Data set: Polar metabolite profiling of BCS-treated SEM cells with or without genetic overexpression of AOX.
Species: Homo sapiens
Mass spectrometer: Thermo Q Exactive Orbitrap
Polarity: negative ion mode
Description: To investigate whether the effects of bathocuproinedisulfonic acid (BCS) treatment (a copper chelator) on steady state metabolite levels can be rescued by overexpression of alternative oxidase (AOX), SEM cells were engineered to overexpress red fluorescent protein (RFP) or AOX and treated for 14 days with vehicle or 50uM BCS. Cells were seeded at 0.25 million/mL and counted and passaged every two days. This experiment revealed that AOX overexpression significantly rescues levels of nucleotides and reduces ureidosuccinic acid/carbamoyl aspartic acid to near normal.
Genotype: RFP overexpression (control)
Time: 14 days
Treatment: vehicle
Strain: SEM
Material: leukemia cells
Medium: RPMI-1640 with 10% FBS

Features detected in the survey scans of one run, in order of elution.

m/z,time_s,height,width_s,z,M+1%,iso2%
119.035,572,6.2e5,55,-,-,-
157.087,572,2.1e5,122,-,-,-
589.025,572,1.9e5,10,1,27,-
166.054,572,1.9e5,170,-,-,-
278.998,572,1.9e5,19,-,-,-
397.964,572,1.9e5,6,-,-,-
327.033,572,1.7e5,12,1,24,-
349.059,572,1.0e5,16,-,-,-
243.062,572,9.9e4,4,-,-,-
250.144,572,9.6e4,3,-,-,-
280.983,572,7.4e4,4,-,-,-
265.083,572,7.4e4,3,-,-,-
545.081,572,7.2e4,6,-,-,-
249.061,572,6.8e4,10,-,-,-
291.008,572,6.4e4,12,-,-,-
278.002,572,6.4e4,9,-,-,-
505.063,573,6.5e4,6,-,-,-
175.017,574,6.1e5,12,-,-,-
423.039,574,8.0e4,4,-,-,-
104.035,575,6.4e5,9,-,-,-
74.025,575,5.3e5,10,-,-,-
108.042,575,2.8e5,6,-,-,-
93.034,575,2.4e5,171,-,-,-
390.998,575,1.8e5,7,-,-,-
157.051,575,1.1e5,78,-,-,-
193.007,575,1.1e5,31,-,-,-
102.019,575,9.5e4,42,-,-,-
275.092,575,8.5e4,27,-,-,-
135.971,575,7.8e4,6,-,-,-
409.098,575,6.9e4,13,-,-,-
471.025,576,8.3e4,11,-,-,-
331.050,576,6.6e4,4,-,-,-
99.009,577,1.6e6,21,-,-,-
364.991,577,6.6e5,7,-,-,-
570.998,577,5.9e5,2,1,18,-
213.981,577,5.5e5,37,-,-,-
344.060,577,4.7e5,9,1,13,-
305.051,577,4.3e5,21,1,20,-
138.986,577,4.1e5,6,-,-,-
390.080,577,2.8e5,7,1,18,-
229.986,577,2.1e5,4,-,-,-
366.068,577,2.0e5,15,-,-,-
260.992,577,1.7e5,4,-,-,-
166.014,577,1.5e5,110,-,-,-
353.054,577,1.4e5,12,-,-,-
145.997,577,1.4e5,10,-,-,-
187.098,577,1.3e5,42,-,-,-
246.023,577,1.2e5,9,-,-,-
135.045,577,1.2e5,10,-,-,-
319.048,577,1.2e5,17,-,-,-
344.048,577,1.0e5,9,-,-,-
276.987,577,9.8e4,3,-,-,-
174.013,577,9.5e4,7,-,-,-
206.030,577,8.7e4,12,-,-,-
321.095,577,7.9e4,9,-,-,-
457.056,577,7.1e4,10,-,-,-
372.971,577,6.8e4,9,-,-,-
393.013,577,6.8e4,6,-,-,-
278.947,578,2.3e5,9,-,-,-
168.028,578,6.9e5,12,-,-,-
409.008,578,1.9e5,17,-,-,-
315.068,578,1.3e5,9,-,-,-
159.066,578,1.2e5,33,-,-,-
186.026,578,1.1e5,9,-,-,-
245.039,578,9.2e4,6,-,-,-
453.014,578,8.5e4,15,1,18,-
383.084,578,8.3e4,4,-,-,-
337.041,578,7.4e4,9,-,-,-
315.081,579,7.7e5,9,1,13,-
152.060,580,1.6e6,10,-,-,-
102.056,580,1.5e6,10,-,-,-
96.970,580,9.8e5,19,-,-,-
279.939,580,3.0e5,9,-,-,-
147.043,580,2.9e5,12,-,-,-
374.053,580,1.8e5,13,-,-,-
175.089,580,1.5e5,7,-,-,-
237.124,580,1.4e5,17,-,-,-
137.024,580,1.3e5,57,-,-,-
425.003,580,1.2e5,10,-,-,-
380.047,580,1.2e5,17,-,-,-
337.063,580,1.2e5,6,-,-,-
241.217,580,1.1e5,3,-,-,-
331.046,580,1.0e5,6,-,-,-
331.055,580,9.9e4,9,-,-,-
294.994,580,8.9e4,4,-,-,-
330.064,580,8.7e4,6,-,-,-
275.041,580,7.2e4,7,-,-,-
116.080,580,7.0e4,15,-,-,-
276.072,581,1.3e5,8,-,-,-
323.062,581,2.4e5,24,-,-,-
232.082,581,1.9e5,6,-,-,-
150.002,581,1.4e5,15,-,-,-
229.958,581,1.1e5,23,-,-,-
294.083,581,1.0e5,11,-,-,-
435.078,583,6.8e5,13,-,-,-
146.092,583,2.4e5,12,-,-,-
535.026,583,1.9e5,24,1,26,-
320.062,583,1.5e5,12,-,-,-
148.994,583,1.0e5,24,-,-,-
261.072,583,1.0e5,12,-,-,-
398.057,583,8.0e4,4,-,-,-
145.062,583,6.6e4,10,-,-,-
329.112,584,3.4e5,6,1,14,5
395.968,584,1.6e6,3,-,-,-
257.981,584,8.6e5,3,1,16,-
534.122,584,4.9e5,3,-,-,-
71.014,584,3.9e5,12,-,-,-
350.073,584,1.8e5,10,-,-,-
156.030,584,1.5e5,10,-,-,-
358.091,584,1.3e5,9,-,-,-
186.953,584,9.2e4,13,-,-,-
96.009,584,7.5e4,39,-,-,-
159.030,584,7.4e4,13,-,-,-
130.051,586,6.1e5,10,-,-,-
114.019,586,2.0e5,15,-,-,-
185.969,586,1.2e5,21,-,-,-
436.081,586,1.2e5,15,1,33,-
199.097,586,9.2e4,16,-,-,-
177.040,586,9.1e4,12,-,-,-
173.082,586,8.7e4,15,-,-,-
144.111,586,8.2e4,12,-,-,-
112.040,586,6.4e4,12,-,-,-
154.027,587,5.1e5,13,-,-,-
134.047,587,3.1e5,13,-,-,-
242.080,587,2.9e5,12,-,-,-
131.082,587,9.6e4,6,-,-,-
93.001,587,9.5e4,18,-,-,-
337.093,587,8.4e4,8,-,-,-
168.043,589,1.5e6,12,-,-,-
122.985,589,5.6e5,13,-,-,-
280.035,589,3.9e5,9,-,-,-
152.012,589,3.2e5,10,-,-,-
95.962,589,1.8e5,12,-,-,-
427.125,589,1.0e5,4,-,-,-
117.056,589,7.2e4,6,-,-,-
138.014,589,6.7e4,21,-,-,-
137.041,590,1.6e6,9,-,-,-
218.035,590,4.4e5,12,-,-,-
228.064,590,1.7e5,12,-,-,-
88.040,590,1.6e5,18,-,-,-
178.992,590,1.3e5,21,-,-,-
548.190,590,9.6e4,6,-,-,-
226.048,590,8.6e4,10,-,-,-
93.019,590,8.3e4,27,-,-,-
118.041,590,7.9e4,25,-,-,-
86.025,590,7.5e4,21,-,-,-
125.006,590,6.7e4,9,-,-,-
312.085,591,7.5e4,12,-,-,-
220.032,592,1.7e5,9,-,-,-
197.976,592,1.6e5,7,-,-,-
184.038,592,8.9e4,12,-,-,-
123.009,592,8.3e4,18,-,-,-
160.061,592,8.3e4,7,-,-,-
135.045,592,6.8e4,15,-,-,-
257.981,593,1.5e6,3,-,-,-
359.042,593,9.1e5,3,-,-,-
351.057,593,8.0e5,3,-,-,-
364.991,593,7.7e5,3,-,-,-
175.017,593,6.1e5,12,-,-,-
534.122,593,4.5e5,3,-,-,-
392.051,593,3.6e5,12,-,-,-
550.116,593,2.9e5,9,1,20,-
374.086,593,2.6e5,21,1,12,-
259.984,593,2.3e5,3,-,-,-
394.051,593,2.2e5,3,-,-,-
426.937,593,2.2e5,6,-,-,-
307.989,593,1.7e5,3,-,-,-
308.980,593,1.6e5,3,-,-,-
172.958,593,1.3e5,10,-,-,-
157.014,593,1.0e5,15,-,-,-
426.069,593,9.9e4,19,-,-,-
197.007,593,9.0e4,7,-,-,-
406.008,593,7.6e4,4,-,-,-
295.885,593,7.4e4,3,-,-,-
349.059,593,7.3e4,6,-,-,-
869.192,593,7.3e4,7,-,-,-
75.009,594,1.7e6,16,-,-,-
71.014,594,4.1e5,6,-,-,-
300.049,594,2.2e5,9,-,-,-
154.003,594,1.1e5,9,-,-,-
686.124,596,6.4e5,12,1,32,14
689.128,596,1.3e5,10,1,26,-
306.056,596,4.2e5,9,-,-,-
251.023,596,2.7e5,9,-,-,-
392.095,596,1.3e5,12,-,-,-
129.024,596,9.5e4,6,-,-,-
409.008,596,9.0e4,5,-,-,-
267.072,596,7.4e4,14,-,-,-
509.057,596,7.4e4,10,-,-,-
136.994,596,6.7e4,10,-,-,-
341.975,596,6.7e4,8,-,-,-
526.038,596,6.5e4,13,-,-,-
375.038,597,1.6e6,4,1,14,3
306.985,597,1.5e6,3,1,14,9
257.981,597,1.3e6,3,1,13,17
364.991,597,7.0e5,4,1,20,-
351.057,597,6.1e5,3,-,-,-
359.043,597,5.1e5,3,-,-,-
570.998,597,3.9e5,3,-,-,-
374.041,597,3.7e5,4,-,-,-
